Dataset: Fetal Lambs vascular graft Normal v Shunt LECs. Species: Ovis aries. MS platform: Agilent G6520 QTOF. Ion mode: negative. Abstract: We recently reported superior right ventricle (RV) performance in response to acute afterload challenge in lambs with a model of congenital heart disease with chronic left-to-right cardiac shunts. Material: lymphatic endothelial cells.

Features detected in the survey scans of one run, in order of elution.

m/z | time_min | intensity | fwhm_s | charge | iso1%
131.007 | 0.58 | 7.3e2 | 9 | - | -
176.949 | 0.58 | 6.3e2 | 17 | - | -
130.108 | 0.58 | 6.3e2 | 6 | - | -
116.087 | 0.66 | 9.1e2 | 16 | - | -
166.073 | 0.66 | 5.5e2 | 19 | - | -
152.055 | 0.69 | 9.8e2 | 13 | - | -
174.978 | 0.69 | 6.9e2 | 12 | - | -
247.090 | 0.71 | 8.8e2 | 7 | - | -
193.077 | 0.71 | 7.6e2 | 12 | - | -
431.025 | 0.71 | 4.7e2 | 6 | - | -
241.247 | 0.74 | 1.1e3 | 14 | - | -
138.037 | 0.74 | 7.7e2 | 11 | - | -
144.086 | 0.74 | 5.0e2 | 13 | - | -
208.962 | 0.74 | 4.8e2 | 13 | - | -
155.968 | 0.76 | 6.1e2 | 10 | - | -
156.971 | 0.76 | 6.0e2 | 7 | - | -
212.102 | 0.76 | 4.3e2 | 12 | - | -
227.230 | 0.81 | 1.2e3 | 9 | - | -
115.057 | 0.81 | 7.6e2 | 21 | - | -
388.866 | 0.81 | 4.4e2 | 19 | - | -
138.962 | 0.83 | 6.9e2 | 16 | - | -
258.954 | 0.86 | 9.2e2 | 16 | - | -
250.008 | 0.86 | 7.5e2 | 19 | - | -
185.180 | 0.86 | 7.2e2 | 9 | - | -
247.089 | 0.88 | 1.0e3 | 7 | - | -
235.213 | 0.93 | 6.9e2 | 11 | - | -
134.995 | 0.93 | 6.1e2 | 16 | - | -
241.253 | 0.98 | 8.6e2 | 13 | - | -
325.228 | 1.03 | 4.1e2 | 11 | - | -
122.985 | 1.04 | 1.1e3 | 32 | - | -
208.098 | 1.04 | 1.0e3 | 7 | - | -
152.055 | 1.04 | 7.5e2 | 14 | - | -
155.967 | 1.04 | 6.1e2 | 11 | - | -
138.960 | 1.06 | 6.0e2 | 8 | - | -
311.203 | 1.06 | 5.6e2 | 11 | - | -
141.038 | 1.08 | 8.0e2 | 10 | - | -
121.044 | 1.13 | 1.2e3 | 7 | - | -
144.086 | 1.14 | 4.3e2 | 9 | - | -
136.957 | 1.16 | 1.6e3 | 35 | - | -
174.975 | 1.16 | 6.5e2 | 10 | - | -
